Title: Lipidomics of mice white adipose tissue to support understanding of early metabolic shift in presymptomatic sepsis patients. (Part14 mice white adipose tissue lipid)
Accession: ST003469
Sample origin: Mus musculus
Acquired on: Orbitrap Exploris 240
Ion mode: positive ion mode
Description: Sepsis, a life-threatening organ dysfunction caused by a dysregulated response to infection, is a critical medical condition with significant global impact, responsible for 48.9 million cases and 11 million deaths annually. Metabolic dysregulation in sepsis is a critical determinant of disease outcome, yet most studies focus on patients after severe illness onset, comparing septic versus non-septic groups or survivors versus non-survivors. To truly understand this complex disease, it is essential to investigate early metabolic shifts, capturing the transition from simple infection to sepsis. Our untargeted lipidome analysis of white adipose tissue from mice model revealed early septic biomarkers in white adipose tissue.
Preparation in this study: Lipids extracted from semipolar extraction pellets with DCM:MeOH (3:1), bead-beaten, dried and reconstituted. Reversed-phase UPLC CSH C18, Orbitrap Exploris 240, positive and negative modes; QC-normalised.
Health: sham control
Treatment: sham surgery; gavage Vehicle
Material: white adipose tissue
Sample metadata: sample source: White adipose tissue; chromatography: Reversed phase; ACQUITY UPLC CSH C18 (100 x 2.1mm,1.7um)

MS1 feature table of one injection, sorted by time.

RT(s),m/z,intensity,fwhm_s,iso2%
183,556.459,8.4e5,5,-
185,538.483,9.0e5,4,-
186,319.263,7.2e5,4,12
187,560.371,2.2e6,5,7
187,482.421,1.9e6,7,-
187,764.159,7.9e5,3,57
188,741.640,2.9e6,4,-
188,769.575,2.4e6,5,-
188,355.321,1.6e6,4,-
188,652.530,7.8e5,3,-
189,739.606,5.7e6,4,-
189,443.268,3.9e6,6,4
189,763.565,3.4e6,6,13
189,746.595,3.2e6,5,-
189,736.597,3.0e6,3,-
189,770.535,2.5e6,4,12
189,341.305,2.4e6,5,-
189,818.566,2.0e6,3,-
189,791.548,1.9e6,3,41
189,741.583,1.5e6,4,15
189,1121.866,1.2e6,3,32
189,741.092,1.0e6,3,-
189,785.599,8.3e5,4,22
189,762.569,7.6e5,6,-
189,853.538,7.2e5,5,-
189,359.316,2.8e6,5,-
189,397.272,1.8e6,4,-
189,487.341,1.3e6,4,-
191,477.355,4.9e6,4,-
191,479.371,3.0e6,3,-
191,423.347,2.4e6,6,-
191,690.140,1.5e6,4,49
191,463.339,1.1e6,9,-
191,455.373,1.1e6,3,-
191,472.400,9.8e5,3,-
191,435.383,8.7e5,3,-
191,475.376,8.0e5,4,-
191,511.257,7.7e5,6,-
191,745.577,2.6e6,3,-
191,456.368,9.0e5,7,-
191,528.462,8.7e5,5,-
192,435.345,1.4e6,5,-
193,465.319,4.4e6,3,-
193,593.158,1.9e6,5,32
193,401.303,2.3e6,3,-
193,550.236,2.1e6,3,-
193,438.395,8.6e5,3,-
193,394.331,7.3e5,4,-
193,481.293,7.2e5,4,-
194,429.089,3.7e6,3,20
194,505.178,1.5e6,3,31
194,658.204,1.2e6,3,-
194,686.236,8.3e5,2,-
195,460.364,2.8e6,4,-
195,523.097,2.8e6,3,35
195,510.452,1.9e6,3,-
195,203.091,1.9e6,3,-
195,596.136,1.8e6,3,-
195,201.112,1.8e6,5,-
195,398.363,1.7e6,3,-
195,597.135,1.4e6,3,-
195,626.589,1.3e6,3,-
195,441.358,7.8e5,3,-
195,458.348,3.1e6,5,-
195,595.136,2.9e6,3,-
195,440.337,2.6e6,7,-
195,201.076,2.6e6,5,-
195,391.284,2.2e6,4,-
195,381.338,1.9e6,3,-
195,537.148,1.4e6,5,41
195,219.211,1.1e6,7,-
195,363.326,1.0e6,5,-
195,428.337,9.3e5,5,-
195,240.269,7.6e5,7,-
196,447.099,5.0e6,4,29
196,514.410,4.4e6,3,-
196,243.159,1.8e6,4,-
196,415.037,1.6e6,4,21
196,393.336,1.2e6,5,-
196,570.475,8.5e5,5,-
197,503.107,5.3e6,4,30
197,778.211,2.0e6,3,57
197,209.190,1.6e6,12,-
197,498.379,1.3e6,4,-
197,255.195,1.1e6,5,-
197,411.347,1.0e6,3,-
197,428.373,9.6e5,3,-
197,611.168,3.2e6,4,38
197,568.192,1.1e6,3,33
197,507.103,7.5e5,3,-
197,431.068,7.3e5,5,35
198,630.195,3.6e6,5,18
198,521.117,2.9e6,3,33
198,452.410,2.2e6,3,-
198,229.216,1.7e6,9,-
198,470.385,8.2e5,4,-
199,444.405,1.9e6,5,-
200,259.190,6.7e6,3,-
200,416.374,2.5e6,4,-
200,409.272,1.8e6,3,7
200,840.158,1.4e6,4,-
200,241.180,1.4e6,5,-
200,841.158,1.2e6,4,34
200,430.389,1.1e6,4,-
200,388.342,1.1e6,3,-
200,391.321,9.9e5,8,-
200,403.318,4.9e6,4,-
200,516.426,4.4e6,3,6
200,593.158,1.9e6,4,46
200,273.258,1.3e6,6,-
200,397.331,1.2e6,3,-
201,401.303,3.1e6,9,-
201,426.394,3.0e6,4,-
201,375.287,1.5e6,4,-
201,419.292,1.3e6,3,-
201,690.138,9.4e5,3,55
202,514.411,2.8e6,4,-
202,454.426,2.5e6,3,5
202,424.378,2.3e6,10,-
202,452.410,2.2e6,7,-
202,243.159,1.2e6,4,-
202,440.410,1.0e6,9,-
202,417.277,9.2e5,9,-
202,588.447,8.4e5,3,-
202,570.474,1.6e6,4,-
202,438.394,1.1e6,8,-
202,519.366,7.7e5,4,-
203,207.174,4.1e6,4,-
203,567.439,1.2e6,4,-
203,237.185,1.1e6,4,-
203,399.287,1.0e6,4,-
204,435.308,2.2e6,4,-
204,311.258,1.9e6,3,-
204,452.446,1.6e6,5,-
204,353.305,1.3e6,5,-
204,413.326,1.0e6,3,-
204,367.321,9.5e5,5,-
204,430.353,8.1e5,5,-
204,201.112,2.6e6,7,-
205,521.381,9.5e5,4,-
205,418.332,8.6e5,3,-
206,209.190,2.8e6,4,-
206,572.489,2.1e6,5,9
206,297.082,1.9e6,5,-
206,463.375,1.2e6,3,-
206,423.383,1.2e6,4,-
206,656.226,1.4e6,3,-
206,459.308,1.4e6,5,-
206,355.070,1.3e6,5,17
206,475.282,1.0e6,5,-
206,299.062,9.4e5,5,-
207,723.588,6.6e6,4,11
207,362.298,5.0e6,4,-
207,593.158,2.6e6,4,-
207,521.118,2.2e6,3,24
207,562.387,2.1e6,5,-
207,431.068,2.1e6,4,22
207,512.395,8.9e5,4,-
207,611.168,8.2e5,4,-
207,568.458,8.1e5,5,-
207,429.089,7.8e5,4,24
208,538.145,4.2e6,3,30
208,595.135,3.3e6,3,40
208,658.204,2.7e6,4,44
208,635.129,2.4e6,3,45
208,651.102,1.5e6,3,55
208,672.219,1.4e6,3,44
208,686.235,1.1e6,3,41
208,255.195,7.3e5,5,-
208,433.404,1.2e6,4,-
209,436.379,1.5e6,4,-
210,450.394,5.4e6,4,-
210,377.305,4.8e6,4,-
210,399.287,3.7e6,4,-
210,422.363,2.9e6,4,-
210,394.332,1.7e6,4,-
210,415.261,9.0e5,4,-
210,514.411,2.2e6,3,-
210,570.475,1.3e6,4,-
210,271.190,1.2e6,3,-
210,519.366,1.1e6,3,-
211,481.283,9.8e5,5,-
212,209.190,4.5e6,4,-
212,401.303,4.4e6,5,-
212,452.410,3.9e6,3,-
212,396.347,3.0e6,5,-
212,424.379,2.7e6,5,-
212,690.140,2.6e6,4,51
212,438.395,1.3e6,4,-
212,454.426,1.3e6,4,-
212,417.277,1.1e6,5,-
212,219.211,1.0e6,7,-
213,403.318,5.7e6,5,3
213,546.407,3.1e6,3,7
213,426.395,1.8e6,4,-
213,419.292,1.3e6,4,-
213,369.337,9.2e5,4,-
213,368.425,3.7e6,5,3
213,473.318,2.7e6,3,-
213,584.451,7.3e5,4,-
214,454.353,2.9e6,7,-
215,459.420,2.8e6,4,8
215,299.062,2.3e6,4,-
215,235.206,1.9e6,3,-
215,566.176,1.6e6,4,33
215,405.337,1.5e6,3,-
215,237.185,1.5e6,4,-
215,223.064,1.1e6,5,-
215,297.082,9.5e5,5,-
215,503.107,7.3e5,4,-
215,540.499,2.1e6,4,8
215,484.436,1.8e6,8,-
215,467.410,1.3e6,4,-
215,505.366,1.1e6,4,-
215,431.388,9.1e5,4,-
215,421.293,8.3e5,4,-
216,512.467,2.2e6,5,-
216,786.507,1.1e6,6,14
216,526.483,7.9e5,4,-
217,478.178,1.2e6,3,25
217,355.070,1.1e6,5,15
217,421.329,1.0e6,5,-
217,686.475,7.7e5,5,-
218,723.588,5.1e6,4,12
218,362.298,2.4e6,5,-
218,473.435,8.4e5,3,-
219,562.402,1.4e6,4,-
219,489.313,9.1e5,4,-
220,255.195,8.3e5,4,-
220,519.363,7.5e5,3,-
221,518.375,4.8e6,3,-
221,514.411,1.9e6,4,-
221,570.474,1.6e6,3,-
221,497.258,1.0e6,3,-
221,271.190,9.9e5,4,-
221,524.395,7.3e5,3,-
221,481.284,2.9e6,4,-
221,424.379,2.9e6,4,-
221,560.423,1.7e6,3,-
221,546.406,1.4e6,3,-
221,429.334,1.3e6,3,-
221,502.345,8.6e5,3,-
221,466.426,8.3e5,8,-
221,403.240,7.8e5,3,-
221,480.441,7.6e5,4,-
222,456.368,5.7e6,3,-
222,407.352,2.3e6,7,-
222,461.325,2.0e6,5,-
222,484.401,1.5e6,3,-
222,477.299,1.3e6,2,-
223,337.273,1.6e6,3,-
223,502.374,1.3e6,3,-
224,704.148,6.1e6,4,-
224,225.043,2.7e6,5,-
224,285.010,2.0e6,4,-
224,224.063,1.6e6,4,-
224,403.357,1.4e6,2,-
224,746.223,1.0e6,4,-
224,443.354,1.0e6,6,-
225,429.089,6.4e6,4,22
225,297.082,5.7e6,5,-
225,203.086,5.7e6,5,-
225,299.062,4.8e6,4,-
225,709.168,4.3e6,4,-
225,463.131,4.3e6,4,-
225,359.029,3.1e6,4,-
225,519.139,2.6e6,5,-
225,727.141,2.3e6,4,-
225,743.240,2.0e6,5,-
225,651.146,1.8e6,3,-
225,268.978,1.7e6,4,-
225,227.022,1.6e6,5,-
225,718.229,1.6e6,5,-
225,281.052,1.5e6,4,-
225,227.452,1.3e6,5,-
225,538.446,9.3e5,5,-
225,225.061,9.2e5,5,-
225,707.169,6.2e6,5,-
225,708.169,5.1e6,4,-
225,712.491,2.9e6,5,-
225,729.225,2.6e6,5,-
225,716.229,2.3e6,5,-
225,447.308,2.0e6,6,-
225,543.401,1.5e6,6,-
225,388.394,1.4e6,54,-
225,238.253,1.1e6,5,-
226,442.353,2.1e6,7,-
226,717.229,1.9e6,5,-
226,248.059,8.5e5,4,-
227,412.378,3.4e6,9,-
227,395.352,2.4e6,6,-
227,521.117,2.0e6,6,-
227,463.282,1.3e6,7,-
227,417.334,1.6e6,3,-
227,429.334,8.0e5,3,-
228,656.226,1.2e6,5,-
228,468.441,1.2e6,4,-
228,596.488,9.6e5,3,-
229,505.387,2.6e6,3,-
229,257.211,2.5e6,4,-
229,556.494,1.9e6,3,-
229,528.462,1.8e6,3,-
229,499.451,9.9e5,3,-
229,500.431,8.0e5,3,-
229,401.303,7.8e5,5,-
229,285.206,1.5e6,3,-
230,424.379,1.6e6,6,-
230,762.507,1.3e6,6,-
230,413.303,9.4e5,5,-
231,783.647,4.0e6,3,19
231,572.422,3.6e6,6,-
231,207.174,2.5e6,5,-
231,499.334,2.3e6,5,-
231,464.410,1.3e6,5,-
231,354.409,1.2e6,5,-
231,391.321,1.0e6,4,-
231,436.379,8.2e5,5,-
232,225.221,1.5e6,5,-
232,452.410,9.9e5,8,-
232,582.473,9.5e5,10,-
232,224.128,7.5e5,20,-
233,393.336,6.2e6,4,-
233,415.318,1.8e6,4,-
233,438.394,1.7e6,4,-
233,363.326,1.6e6,4,-
233,466.425,1.6e6,5,-
233,445.329,1.0e6,5,-
233,410.363,8.8e5,5,-
234,545.417,1.2e6,5,-
234,540.464,9.0e5,4,-
234,341.305,9.2e5,5,-
234,423.309,8.3e5,4,-
235,675.676,2.7e6,3,14
235,340.394,2.6e6,5,-
237,449.324,1.4e6,5,-
237,339.289,1.4e6,5,-
237,367.321,7.7e5,5,-
238,543.402,4.4e6,5,-
238,538.447,3.3e6,5,7
238,295.227,2.7e6,5,-
238,594.509,2.2e6,5,-
238,566.478,1.3e6,5,-
238,738.507,1.2e6,5,-
238,447.383,1.2e6,7,-
238,427.342,9.8e5,6,-
238,444.369,8.8e5,5,-
238,521.420,8.5e5,5,-
239,435.308,1.5e6,5,-
240,764.522,3.1e6,5,13
240,540.426,1.8e6,6,-
240,201.112,1.5e6,6,-
240,596.489,1.1e6,6,-
240,545.382,7.4e5,6,-
241,400.379,3.4e6,5,-
241,405.334,2.0e6,6,-
241,456.441,1.9e6,4,-
241,503.407,1.1e6,5,-
241,510.451,8.5e5,4,-
241,515.407,7.2e5,3,-
242,556.494,4.9e6,3,-
242,528.462,4.6e6,3,-
242,500.431,3.1e6,3,-
242,483.404,2.6e6,3,-
242,586.439,2.5e6,5,9
242,669.155,2.5e6,4,44
242,521.360,2.4e6,4,-
242,530.478,2.3e6,3,-
242,545.418,2.3e6,4,-
242,510.415,2.2e6,4,-
242,225.221,1.9e6,4,-
242,513.349,1.9e6,5,-
242,515.371,1.8e6,4,12
242,428.410,1.6e6,5,-
242,421.368,1.5e6,5,23
242,523.377,1.3e6,3,-
242,822.147,1.3e6,5,71
242,760.255,1.1e6,4,50
242,568.493,1.1e6,4,-
242,463.415,1.1e6,5,-
242,544.494,9.6e5,4,-
242,558.508,8.6e5,4,-
242,442.426,8.5e5,5,-
242,531.345,7.8e5,3,-
242,542.478,2.1e6,3,-
242,706.191,1.6e6,3,-
242,568.457,1.3e6,5,-
242,732.222,9.4e5,5,55
243,203.179,6.2e6,4,-
243,441.373,3.7e6,5,-
243,251.200,1.5e6,4,-
243,533.419,9.7e5,4,-
244,403.318,5.3e6,4,-
244,426.394,4.8e6,5,-
244,454.425,3.2e6,5,-
244,440.410,2.1e6,4,-
244,363.326,9.9e5,6,-
244,490.425,7.3e5,5,-
244,381.336,5.0e6,5,-
244,398.363,5.0e6,4,-
244,419.292,1.9e6,4,11
